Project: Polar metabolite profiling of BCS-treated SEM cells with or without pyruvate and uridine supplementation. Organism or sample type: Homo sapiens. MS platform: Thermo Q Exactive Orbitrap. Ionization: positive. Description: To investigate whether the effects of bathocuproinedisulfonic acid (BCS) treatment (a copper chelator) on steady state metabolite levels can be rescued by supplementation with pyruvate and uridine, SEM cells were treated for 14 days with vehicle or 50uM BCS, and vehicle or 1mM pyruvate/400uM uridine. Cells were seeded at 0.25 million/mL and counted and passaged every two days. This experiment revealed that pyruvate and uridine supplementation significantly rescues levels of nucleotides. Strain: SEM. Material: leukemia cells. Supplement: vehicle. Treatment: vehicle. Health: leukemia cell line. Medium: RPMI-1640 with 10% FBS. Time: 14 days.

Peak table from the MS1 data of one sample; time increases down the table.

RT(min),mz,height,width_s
8.91,141.091,4.3e4,29
8.91,109.101,3.8e4,16
8.93,294.108,3.8e5,10
8.93,159.051,2.2e5,6
8.93,134.081,1.9e5,15
8.93,415.026,1.0e5,9
8.93,411.074,8.2e4,13
8.93,229.117,8.0e4,21
8.93,218.110,6.2e4,33
8.96,184.073,5.6e5,13
8.96,214.032,5.5e5,7
8.96,259.107,4.3e5,7
8.96,290.134,2.9e5,10
8.96,693.128,2.9e5,6
8.96,441.128,2.6e5,9
8.96,230.078,2.2e5,7
8.96,98.984,2.2e5,10
8.96,86.096,2.1e5,7
8.96,248.016,1.9e5,4
8.96,417.042,1.9e5,4
8.96,409.087,1.5e5,27
8.96,234.133,1.5e5,204
8.96,296.096,1.3e5,12
8.96,207.047,1.2e5,7
8.96,71.073,1.1e5,10
8.96,95.101,1.1e5,13
8.96,309.128,1.0e5,7
8.96,456.058,1.0e5,13
8.96,382.112,9.4e4,6
8.96,117.091,9.0e4,21
8.96,452.320,7.0e4,33
8.96,398.046,6.4e4,9
8.96,426.102,6.4e4,12
8.98,231.097,5.4e5,18
8.98,200.024,4.3e5,16
8.98,416.058,3.7e5,7
8.98,297.056,3.1e5,9
8.98,173.055,3.1e5,18
8.98,208.045,3.0e5,18
8.98,399.031,2.8e5,12
8.98,214.995,2.6e5,15
8.98,319.062,2.0e5,9
8.98,266.086,2.0e5,16
8.98,270.053,1.8e5,35
8.98,84.043,1.8e5,12
8.98,400.014,1.8e5,32
8.98,415.062,1.7e5,12
8.98,633.062,1.6e5,16
8.98,366.064,1.5e5,9
8.98,335.014,1.4e5,9
8.98,758.071,1.4e5,13
8.98,101.016,1.3e5,13
8.98,182.027,1.2e5,15
8.98,268.102,9.9e4,16
8.98,207.061,9.1e4,16
8.98,430.227,8.7e4,7
8.98,83.270,8.0e4,16
8.98,173.091,7.1e4,18
9.00,144.982,5.2e5,59
9.00,773.068,4.9e5,9
9.00,523.047,4.6e5,10
9.00,190.034,4.5e5,21
9.00,333.568,4.0e5,7
9.00,398.030,3.6e5,12
9.00,225.071,3.6e5,21
9.00,611.080,3.2e5,15
9.00,626.074,2.8e5,7
9.00,168.011,2.8e5,19
9.00,273.018,2.4e5,12
9.00,387.034,2.3e5,7
9.00,376.050,2.0e5,9
9.00,263.075,2.0e5,10
9.00,736.095,1.9e5,10
9.00,176.055,1.8e5,32
9.00,253.032,1.7e5,10
9.00,376.065,1.7e5,10
9.00,322.075,1.6e5,25
9.00,155.045,1.5e5,13
9.00,449.035,1.3e5,10
9.00,751.084,1.3e5,6
9.00,321.014,1.1e5,13
9.00,245.065,9.8e4,13
9.00,377.986,9.2e4,10
9.00,445.975,7.4e4,28
9.00,307.064,7.3e4,12
9.00,126.059,5.0e4,6
9.03,501.065,4.4e5,9
9.03,167.048,3.6e5,10
9.03,345.054,3.5e5,10
9.03,144.040,3.1e5,7
9.03,414.058,2.9e5,19
9.03,108.011,2.4e5,10
9.03,405.207,1.8e5,10
9.03,476.068,1.8e5,13
9.03,284.097,1.4e5,15
9.03,305.057,1.4e5,29
9.03,883.089,8.9e4,9
9.03,222.097,8.0e4,9
9.03,458.084,6.8e4,9
9.05,156.029,5.0e5,16
9.05,146.044,4.4e5,19
9.05,351.054,3.0e5,19
9.05,310.038,2.1e5,19
9.05,350.070,2.1e5,18
9.05,146.980,2.0e5,42
9.05,389.009,2.0e5,24
9.05,127.021,1.9e5,10
9.05,395.079,1.8e5,22
9.05,195.052,1.5e5,10
9.05,143.048,1.3e5,13
9.05,439.032,1.2e5,10
9.05,164.055,9.9e4,15
9.05,245.112,9.5e4,9
9.05,155.014,8.9e4,7
9.05,258.519,8.9e4,10
9.05,158.044,7.6e4,12
9.05,302.052,5.7e4,7
9.08,278.086,4.1e5,19
9.08,72.080,3.0e5,6
9.08,133.060,2.7e5,7
9.08,115.039,2.5e5,16
9.08,128.034,2.2e5,18
9.08,320.022,2.1e5,22
9.08,362.019,2.0e5,12
9.08,500.054,1.9e5,16
9.08,215.066,1.5e5,15
9.08,861.104,1.3e5,9
9.08,144.029,1.3e5,16
9.08,237.107,1.2e5,6
9.08,568.055,1.1e5,12
9.08,293.040,1.1e5,10
9.08,377.049,8.4e4,28
9.08,115.123,8.2e4,72
9.10,85.028,5.5e5,22
9.10,92.016,2.9e5,12
9.10,485.073,2.4e5,18
9.10,218.065,2.3e5,16
9.10,420.316,2.2e5,749
9.10,240.047,1.7e5,28
9.10,178.071,1.3e5,18
9.10,459.069,9.5e4,18
9.10,350.527,9.3e4,13
9.10,154.049,9.1e4,10
9.13,374.128,2.0e5,10
9.13,177.032,1.8e5,10
9.13,233.112,1.6e5,9
9.13,112.022,1.5e5,12
9.15,435.017,4.4e5,31
9.15,206.065,4.1e5,34
9.15,393.080,3.9e5,22
9.15,395.025,3.2e5,24
9.15,248.034,2.4e5,9
9.15,385.042,2.4e5,19
9.15,203.066,2.4e5,12
9.15,97.028,2.2e5,13
9.15,367.147,1.4e5,10
9.15,131.034,7.8e4,10
9.18,430.062,5.3e5,21
9.18,146.092,4.8e5,12
9.18,386.090,3.2e5,22
9.18,293.097,3.1e5,21
9.18,171.054,1.6e5,10
9.18,593.039,1.5e5,24
9.18,384.075,1.2e5,16
9.18,201.025,1.1e5,9
9.18,306.080,1.1e5,12
9.18,365.080,1.0e5,22
9.18,552.100,8.9e4,10
9.18,217.081,7.4e4,18
9.20,130.088,5.7e5,15
9.20,232.081,5.0e5,10
9.20,209.076,4.3e5,28
9.20,147.027,4.2e5,13
9.20,742.087,3.2e5,12
9.20,391.046,2.8e5,15
9.20,375.051,2.7e5,31
9.20,272.042,2.6e5,24
9.20,182.057,2.2e5,12
9.20,744.087,1.8e5,19
9.20,218.995,1.4e5,21
9.23,413.036,3.5e5,21
9.23,85.052,3.4e5,7
9.23,147.066,3.1e5,9
9.23,112.039,2.3e5,13
9.23,220.081,2.3e5,16
9.23,258.071,2.2e5,13
9.23,588.083,1.9e5,21
9.23,368.046,1.8e5,15
9.23,570.071,1.5e5,21
9.23,292.971,1.4e5,32
9.23,124.039,1.4e5,13
9.23,575.027,1.3e5,19
9.23,450.992,1.1e5,13
9.23,554.111,1.0e5,21
9.23,73.028,9.2e4,22
9.23,256.020,9.1e4,13
9.25,376.038,2.4e5,18
9.25,178.122,2.1e5,9
9.25,507.124,1.8e5,16
9.25,80.049,1.4e5,44
9.25,75.031,1.2e5,13
9.25,169.085,1.0e5,16
9.25,393.288,8.7e4,28
9.27,551.072,5.4e5,19
9.27,158.153,4.3e5,15
9.27,567.048,4.0e5,28
9.27,276.039,1.5e5,24
9.27,377.027,1.4e5,31
9.27,415.026,1.3e5,18
9.27,542.068,1.3e5,7
9.27,447.344,1.2e5,30
9.27,73.789,1.1e5,10
9.27,313.010,8.0e4,18
9.27,375.537,7.9e4,12
9.30,102.127,5.2e5,10
9.30,90.091,3.7e5,25
9.30,73.789,3.5e5,9
9.30,216.062,3.5e5,10
9.30,85.052,3.4e5,6
9.30,83.060,3.3e5,101
9.30,364.054,2.7e5,13
9.30,523.570,2.2e5,10
9.30,200.068,2.0e5,12
9.30,864.118,1.9e5,7
9.30,424.568,1.5e5,7
9.30,207.047,1.4e5,13
9.30,377.037,1.2e5,21
9.32,372.042,3.8e5,18
9.32,235.633,2.4e5,7
9.32,847.127,1.7e5,12
9.32,431.559,1.6e5,9
9.32,536.164,1.3e5,94
9.32,552.099,1.0e5,10
9.32,73.901,9.9e4,6
9.32,280.161,7.1e4,34
9.35,157.060,4.5e5,10
9.35,70.028,2.2e5,9
9.35,190.118,2.2e5,10
9.35,321.091,1.9e5,19
9.35,559.054,1.7e5,9
9.35,111.055,1.7e5,53
9.35,117.091,7.2e4,37
9.35,266.114,7.1e4,18
9.37,492.113,5.8e5,12
9.37,155.042,4.5e5,13
9.37,301.112,4.2e5,10
9.37,416.065,3.4e5,22
9.37,247.092,3.2e5,10
9.37,317.076,3.1e5,9
9.37,281.061,2.7e5,15
9.37,483.107,2.5e5,6
9.37,409.074,2.1e5,19
9.37,552.074,1.8e5,18
9.37,98.023,1.7e5,7
9.37,686.090,1.3e5,9
9.37,244.165,1.3e5,27
9.37,217.081,1.1e5,7
9.37,411.074,9.3e4,19
9.37,185.092,9.3e4,15
9.37,371.313,8.5e4,25
9.40,391.016,3.0e5,29
9.40,419.107,1.5e5,9
9.40,115.050,7.9e4,22
9.40,127.050,6.4e4,21
9.40,347.057,6.3e4,10
9.42,743.084,5.7e5,24
9.42,133.055,5.4e5,7
9.42,365.103,2.2e5,13
9.42,120.055,1.1e5,40
9.42,222.096,1.1e5,15
9.42,571.084,8.2e4,9
9.42,183.101,7.7e4,12
9.42,256.012,7.5e4,13
9.42,200.037,7.3e4,12
9.42,333.246,7.0e4,6
9.42,401.008,6.1e4,6
9.42,164.055,5.6e4,9
9.45,347.070,5.8e5,12
9.45,257.076,5.5e5,10
9.45,265.111,4.3e5,28
9.45,294.081,3.4e5,7
9.45,398.014,3.2e5,12
9.45,418.959,3.2e5,7
9.45,250.091,3.1e5,10
9.45,473.117,3.0e5,10
9.45,693.128,2.9e5,18
9.45,184.073,2.5e5,10
9.45,461.014,2.5e5,35
9.45,172.060,2.4e5,7
9.45,324.090,2.3e5,32
9.45,234.076,2.2e5,13
9.45,329.060,2.2e5,13
9.45,417.042,2.1e5,9
9.45,323.143,2.0e5,12
9.45,276.070,1.9e5,21
9.45,239.065,1.8e5,10
9.45,274.102,1.7e5,12
9.45,255.058,1.6e5,6
9.45,84.042,1.6e5,12
9.45,263.073,1.6e5,7
9.45,459.069,1.6e5,10
9.45,178.070,1.4e5,7
9.45,188.055,1.4e5,10
9.45,275.087,1.4e5,27
9.45,566.057,1.3e5,6
9.45,302.096,1.2e5,21
9.45,160.060,1.1e5,16
9.45,457.155,1.1e5,9
9.45,132.102,1.0e5,24
9.45,134.044,9.6e4,7
9.45,329.046,8.9e4,6
9.45,199.169,8.3e4,19
9.45,83.270,6.0e4,13
9.45,163.071,5.8e4,10
9.45,167.081,5.5e4,6
9.45,332.925,5.5e4,10
9.45,200.164,5.0e4,13
9.47,212.052,4.9e5,7
9.47,88.112,4.5e5,13
9.47,233.026,2.7e5,7
9.47,364.102,2.1e5,7
9.47,450.102,1.3e5,9
9.47,323.106,1.3e5,18
9.47,432.053,9.9e4,6
9.47,126.055,8.3e4,13
9.47,304.112,7.9e4,7
9.47,291.068,5.7e4,6
9.50,508.108,4.5e5,12
9.50,666.128,3.0e5,10
9.50,427.097,1.8e5,12
9.50,96.044,1.8e5,13
9.50,298.038,9.4e4,9
9.50,392.061,8.8e4,15
9.50,92.046,8.4e4,10
9.50,221.002,8.4e4,6
9.50,241.154,7.0e4,16
9.50,426.101,5.7e4,7
9.52,267.097,4.0e5,12
9.52,101.059,2.0e5,21
9.52,120.044,1.7e5,12
9.52,143.056,1.3e5,18
9.52,507.111,1.1e5,9
9.52,361.169,1.1e5,9
9.52,532.438,5.7e4,10
9.55,227.113,2.7e5,13
9.55,100.075,1.4e5,16
9.55,460.202,7.4e4,18
9.55,452.320,6.5e4,9
9.55,212.164,5.1e4,7
9.55,269.210,4.2e4,7
9.57,119.089,1.7e5,30
9.57,205.085,9.2e4,22
9.57,157.169,8.0e4,13
9.57,457.301,7.2e4,6
9.57,557.122,7.0e4,6
9.57,185.128,6.9e4,13
9.57,211.169,6.0e4,9
9.60,150.026,1.4e5,82
9.60,332.076,1.2e5,18
9.60,193.143,1.0e5,25
9.60,610.177,8.1e4,16
9.60,85.051,8.0e4,7
9.60,295.210,7.9e4,15
9.60,239.127,7.4e4,13
9.60,167.106,6.9e4,13
9.60,127.061,5.3e4,9
9.62,148.013,4.0e5,7
9.62,295.112,2.7e5,10
9.62,226.037,1.7e5,12
9.62,339.063,1.4e5,6
9.62,199.180,1.3e5,25
9.62,333.058,1.3e5,6
9.62,377.048,1.1e5,9
9.62,255.008,1.0e5,9
9.62,79.043,9.1e4,15
9.62,87.104,8.2e4,6
9.62,135.060,7.3e4,7
9.62,203.175,7.0e4,13
9.62,193.133,6.2e4,13
9.62,101.016,5.9e4,9
9.62,200.128,5.7e4,7
9.64,170.042,6.0e5,9
9.64,317.081,5.1e5,9
9.64,371.039,4.1e5,12
9.64,358.070,2.8e5,12
9.64,192.024,2.7e5,9
9.64,131.047,2.7e5,10
9.64,153.070,2.4e5,9
9.64,232.081,2.3e5,12
9.64,107.065,1.5e5,10
9.64,331.000,1.3e5,186
9.64,145.097,1.1e5,7
9.64,254.018,1.1e5,7
9.64,177.159,1.1e5,40
9.64,229.198,1.1e5,25
9.64,89.059,1.0e5,24
9.64,202.180,9.7e4,18
9.64,537.165,8.0e4,13
9.64,89.107,7.7e4,22
9.64,544.173,6.2e4,15
